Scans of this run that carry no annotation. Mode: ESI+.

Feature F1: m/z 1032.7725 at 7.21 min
+++ > 50 %: 216.923,226.952 | ++ 10–50 %: 80.948,90.977,158.964,303.339,352.897,362.926,420.885,430.912 | + ≤ 10 %: 96.904,246.062,294.939

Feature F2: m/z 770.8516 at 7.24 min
+++ > 50 %: 90.977,158.964,226.951 | ++ 10–50 %: 362.927 | + ≤ 10 %: 129.988,294.940,303.330

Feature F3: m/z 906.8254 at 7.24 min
+++ > 50 %: 226.951 | ++ 10–50 %: 90.977,158.964,362.926 | + ≤ 10 %: 294.940,303.316,430.912

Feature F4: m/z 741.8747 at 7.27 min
+++ > 50 %: 90.977,129.988,158.964,226.952,265.963 | ++ 10–50 %: 59.050,197.976,303.339 | + ≤ 10 %: 61.041,62.982,81.036,433.832,675.495

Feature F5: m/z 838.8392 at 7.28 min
+++ > 50 %: 158.964,226.951 | ++ 10–50 %: 90.977,362.926 | + ≤ 10 %: 294.939,430.915

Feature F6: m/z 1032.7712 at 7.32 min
+++ > 50 %: 216.923,226.951 | ++ 10–50 %: 80.948,90.977,158.964,303.335,352.897,362.924,420.886,430.911 | + ≤ 10 %: 89.906,100.090,303.299,488.863,995.536

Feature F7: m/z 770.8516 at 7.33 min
+++ > 50 %: 90.977,158.964,226.951 | ++ 10–50 %: 362.926 | + ≤ 10 %: 294.938,303.343

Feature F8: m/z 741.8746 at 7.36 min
+++ > 50 %: 90.977,129.988,158.964,226.951,265.962 | ++ 10–50 %: 197.975,303.322 | + ≤ 10 %: 62.982,75.024,109.118,151.839,225.075,232.944,256.313,279.039,472.113

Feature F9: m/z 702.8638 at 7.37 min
+++ > 50 %: 90.977,158.964,226.952 | + ≤ 10 %: 129.988,294.940,303.325,362.927

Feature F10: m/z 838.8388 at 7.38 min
+++ > 50 %: 226.952 | ++ 10–50 %: 90.977,158.964,362.926 | + ≤ 10 %: 129.987,294.939,430.913

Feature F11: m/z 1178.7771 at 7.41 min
+++ > 50 %: 226.952 | ++ 10–50 %: 90.977,158.964,362.926,430.914 | + ≤ 10 %: 187.948,216.924,294.940,303.325,492.754,498.901,535.032,589.111,683.199

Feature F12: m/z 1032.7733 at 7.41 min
+++ > 50 %: 216.923,226.952 | ++ 10–50 %: 80.948,90.977,158.964,352.897,362.926,420.886 | + ≤ 10 %: 267.756,378.938,430.914,534.088

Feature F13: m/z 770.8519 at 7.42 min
+++ > 50 %: 90.977,158.964,226.952 | ++ 10–50 %: 362.926 | + ≤ 10 %: 219.269,294.937,430.913

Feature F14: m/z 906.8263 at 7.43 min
+++ > 50 %: 226.952 | ++ 10–50 %: 90.977,158.964,362.927 | + ≤ 10 %: 129.988,294.938,303.327,430.912

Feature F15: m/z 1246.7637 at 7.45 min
+++ > 50 %: 226.951 | ++ 10–50 %: 90.977,158.964,362.926,430.913,498.899 | + ≤ 10 %: 143.944,265.962,294.938,303.337,355.727,583.167,644.035,905.934,952.555

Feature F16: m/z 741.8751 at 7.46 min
+++ > 50 %: 90.977,129.988,158.964,226.952,265.962 | ++ 10–50 %: 62.982,197.974,303.312,303.352 | + ≤ 10 %: 57.004,59.050,274.285,397.371,524.594

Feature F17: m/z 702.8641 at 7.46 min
+++ > 50 %: 90.977,158.964,226.951 | + ≤ 10 %: 220.127,294.939,362.926

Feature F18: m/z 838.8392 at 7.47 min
+++ > 50 %: 226.952 | ++ 10–50 %: 90.977,158.964,362.927 | + ≤ 10 %: 294.938,430.914

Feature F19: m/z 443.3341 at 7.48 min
+++ > 50 %: 443.335 | + ≤ 10 %: 59.951,149.845,303.335

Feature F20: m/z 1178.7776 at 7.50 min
+++ > 50 %: 226.951 | ++ 10–50 %: 90.977,158.964,303.334,362.927,430.913 | + ≤ 10 %: 194.803,226.977,245.012,265.962,294.938,303.300,450.443,474.966,498.900,566.888,718.809,742.421

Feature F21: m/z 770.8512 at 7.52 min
+++ > 50 %: 90.977,158.964,226.951 | ++ 10–50 %: 362.926 | + ≤ 10 %: 294.939,303.309,303.346

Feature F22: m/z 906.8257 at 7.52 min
+++ > 50 %: 226.952 | ++ 10–50 %: 90.977,158.964,362.927 | + ≤ 10 %: 294.939,430.914

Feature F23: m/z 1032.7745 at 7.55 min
+++ > 50 %: 216.923,226.951 | ++ 10–50 %: 80.948,90.977,158.964,352.897,362.927,420.885 | + ≤ 10 %: 216.947,284.910,294.938,303.324,430.913,488.874

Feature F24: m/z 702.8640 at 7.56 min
+++ > 50 %: 90.977,158.964,226.951 | + ≤ 10 %: 294.939,362.926

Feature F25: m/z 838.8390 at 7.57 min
+++ > 50 %: 158.964,226.951 | ++ 10–50 %: 90.977,362.926 | + ≤ 10 %: 294.939,430.914

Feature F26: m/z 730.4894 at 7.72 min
+++ > 50 %: 74.097,183.162 | ++ 10–50 %: 147.186,185.159 | + ≤ 10 %: 215.102,219.759,219.783,482.545

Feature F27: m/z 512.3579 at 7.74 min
+++ > 50 %: 74.097 | ++ 10–50 %: 183.163,221.821 | + ≤ 10 %: 51.932,147.186,185.159

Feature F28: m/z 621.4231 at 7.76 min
+++ > 50 %: 74.097,183.162 | ++ 10–50 %: 185.159 | + ≤ 10 %: 147.186,303.339

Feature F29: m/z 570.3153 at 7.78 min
+++ > 50 %: 74.097,132.055 | ++ 10–50 %: 134.052,183.162,205.145 | + ≤ 10 %: 96.079,226.749,241.122,252.233,335.706,568.732

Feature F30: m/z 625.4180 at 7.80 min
+++ > 50 %: 74.097 | ++ 10–50 %: 183.162,185.159 | + ≤ 10 %: 75.100,147.185,260.742,302.739,361.002,369.757,434.199,465.349

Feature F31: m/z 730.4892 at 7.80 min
+++ > 50 %: 74.097,183.163 | ++ 10–50 %: 147.186,185.160 | + ≤ 10 %: 292.228,401.296,403.292

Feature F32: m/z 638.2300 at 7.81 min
+++ > 50 %: 74.097 | ++ 10–50 %: 183.163 | + ≤ 10 %: 53.956,81.910,95.124,134.885,185.160,214.205,303.333,309.036,367.158,381.802,431.766,580.820,624.373

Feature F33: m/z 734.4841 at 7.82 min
+++ > 50 %: 74.097,183.162,185.159 | ++ 10–50 %: 147.185 | + ≤ 10 %: 75.100,138.982,175.847,177.133,184.166,208.805,294.225,297.187,303.341,522.310

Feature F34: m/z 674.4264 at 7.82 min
+++ > 50 %: 74.097,183.163 | ++ 10–50 %: 147.186,185.159 | + ≤ 10 %: 92.002,267.930,280.796,294.220,327.034

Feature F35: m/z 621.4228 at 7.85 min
+++ > 50 %: 74.097,183.162 | ++ 10–50 %: 147.186,185.159

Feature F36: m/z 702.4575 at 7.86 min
+++ > 50 %: 74.097,183.163 | ++ 10–50 %: 147.185,185.160,219.019 | + ≤ 10 %: 138.002,218.993,292.228,300.010,334.917,338.391,478.720

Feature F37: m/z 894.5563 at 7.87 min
+++ > 50 %: 74.097,183.162 | ++ 10–50 %: 147.185,185.159,303.327,401.293,403.288 | + ≤ 10 %: 292.229,294.224,343.301,448.304,461.299,783.048

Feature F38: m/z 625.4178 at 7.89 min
+++ > 50 %: 74.097 | ++ 10–50 %: 183.163,185.159 | + ≤ 10 %: 57.070,75.100,147.185,184.166,305.918

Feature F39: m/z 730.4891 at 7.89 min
+++ > 50 %: 74.097,183.162 | ++ 10–50 %: 147.186,185.159 | + ≤ 10 %: 292.229,294.226,401.297,403.293

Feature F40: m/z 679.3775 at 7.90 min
+++ > 50 %: 74.097,132.055 | ++ 10–50 %: 134.052,183.163,205.144,352.182 | + ≤ 10 %: 96.079,100.067,147.185,169.975,185.159,241.120,243.118,649.527

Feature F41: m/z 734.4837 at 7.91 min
+++ > 50 %: 74.097,183.162 | ++ 10–50 %: 147.186,185.159 | + ≤ 10 %: 184.166,294.225,303.332

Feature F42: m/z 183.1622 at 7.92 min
+++ > 50 %: 74.097 | ++ 10–50 %: 72.938,113.964,131.974,159.969 | + ≤ 10 %: 56.943,57.071,70.066,90.948,102.949,127.123,132.959,138.128,141.959,148.977,155.118,155.975,177.956

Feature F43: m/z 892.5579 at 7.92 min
+++ > 50 %: 74.097,183.163 | ++ 10–50 %: 147.186,185.160,401.293,403.291 | + ≤ 10 %: 81.890,159.010,221.785,292.228,294.225,297.877

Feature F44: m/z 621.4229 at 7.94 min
+++ > 50 %: 74.097 | ++ 10–50 %: 183.162,185.159 | + ≤ 10 %: 147.186

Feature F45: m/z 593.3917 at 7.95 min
+++ > 50 %: 74.097,183.163 | ++ 10–50 %: 147.186,185.159 | + ≤ 10 %: 62.951,81.064,108.098,145.928,263.858,278.208

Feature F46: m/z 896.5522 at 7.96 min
+++ > 50 %: 74.097,183.162 | ++ 10–50 %: 147.185,185.159,220.250,403.293,405.287 | + ≤ 10 %: 75.100,91.951,184.165,220.228,294.225,337.949,401.294,500.993,521.669,531.762,632.250

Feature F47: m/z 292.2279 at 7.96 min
+++ > 50 %: 74.097 | + ≤ 10 %: 57.070,74.990,125.052

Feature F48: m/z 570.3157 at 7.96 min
+++ > 50 %: 74.097,132.055 | ++ 10–50 %: 96.079,134.052,183.162,205.144,220.123 | + ≤ 10 %: 101.992,261.034,268.260,303.337,373.734

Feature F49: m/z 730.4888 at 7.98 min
+++ > 50 %: 74.097,183.162 | ++ 10–50 %: 147.186,185.159 | + ≤ 10 %: 217.244,292.228,294.225,401.292

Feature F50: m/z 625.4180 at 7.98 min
+++ > 50 %: 74.097 | ++ 10–50 %: 183.162,185.159 | + ≤ 10 %: 75.100,147.186,209.019

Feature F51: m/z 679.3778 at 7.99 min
+++ > 50 %: 74.097,132.055 | ++ 10–50 %: 134.052,183.163,205.144,241.120 | + ≤ 10 %: 96.079,185.159,243.119,303.318,311.989,350.189,352.182,356.245

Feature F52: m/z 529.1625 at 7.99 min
+++ > 50 %: 74.097 | ++ 10–50 %: 217.777,217.803,303.340 | + ≤ 10 %: 95.013,494.234

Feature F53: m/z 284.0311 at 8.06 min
+++ > 50 %: 269.974 | ++ 10–50 %: 50.035,106.079,130.065 | + ≤ 10 %: 178.921

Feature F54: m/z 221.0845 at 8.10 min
+++ > 50 %: 73.047,91.058 | + ≤ 10 %: 57.071,83.086,93.037,107.086,109.101,111.081,121.065,133.101,137.096,153.091,175.148,193.159,206.162,221.087

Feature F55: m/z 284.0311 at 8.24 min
+++ > 50 %: 269.977 | ++ 10–50 %: 73.047,91.058,268.997

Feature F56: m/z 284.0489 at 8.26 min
+++ > 50 %: 269.978 | ++ 10–50 %: 73.047,88.066,91.058,244.101,267.998,270.001,284.052 | + ≤ 10 %: 86.059

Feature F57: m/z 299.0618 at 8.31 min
+++ > 50 %: 299.062 | ++ 10–50 %: 91.058,268.997,283.027,285.029 | + ≤ 10 %: 51.015,67.011,73.047,115.017,124.893,178.053,223.262,227.040,266.998

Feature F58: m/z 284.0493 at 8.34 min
+++ > 50 %: 269.978 | ++ 10–50 %: 91.058,224.899,247.913,268.975,270.001,284.049 | + ≤ 10 %: 75.044,103.872,162.177,224.925

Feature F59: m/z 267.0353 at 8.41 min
+++ > 50 %: 73.047,91.058 | ++ 10–50 %: 229.001,252.983,267.033

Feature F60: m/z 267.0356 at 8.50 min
+++ > 50 %: 73.047,91.058 | ++ 10–50 %: 51.941,219.876,229.000,252.983

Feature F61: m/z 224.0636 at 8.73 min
+++ > 50 %: 155.975,177.957,200.972 | ++ 10–50 %: 102.949,132.959,153.959,156.983,174.993,208.033,210.012,224.066 | + ≤ 10 %: 72.045,73.047,91.058,114.948,137.964,156.997,159.946

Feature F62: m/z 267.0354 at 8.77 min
+++ > 50 %: 73.047,91.058 | ++ 10–50 %: 67.936,201.116,203.882,229.001,247.011,252.984

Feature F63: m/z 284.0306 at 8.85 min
+++ > 50 %: 269.974 | ++ 10–50 %: 73.048,91.058,267.998 | + ≤ 10 %: 72.959,74.047,130.065,268.977,279.326

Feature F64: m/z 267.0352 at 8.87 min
+++ > 50 %: 73.047,91.058 | ++ 10–50 %: 183.173,213.862,229.001,252.982,257.732,265.021

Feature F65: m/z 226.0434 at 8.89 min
+++ > 50 %: 226.043 | ++ 10–50 %: 86.061,87.064,198.132 | + ≤ 10 %: 69.071,85.057,97.065,170.137,182.137,222.222

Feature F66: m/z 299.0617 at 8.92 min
+++ > 50 %: 299.062 | ++ 10–50 %: 91.058,268.998,283.026,285.029 | + ≤ 10 %: 73.047,74.970,75.044,121.908,132.826,145.113,170.890,222.051,222.071,224.033,225.043,225.775,281.053

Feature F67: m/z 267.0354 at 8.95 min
+++ > 50 %: 73.047,91.058 | ++ 10–50 %: 229.001,252.982,261.308,265.021

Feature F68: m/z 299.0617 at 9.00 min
+++ > 50 %: 285.029,299.061 | ++ 10–50 %: 73.047,75.044,91.058,220.102,268.997,283.028 | + ≤ 10 %: 59.909,76.931

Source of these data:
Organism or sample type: Bacillus subtilis
Treatment: untreated control
Study: ChemProp2-Xenobiotic Metabolism
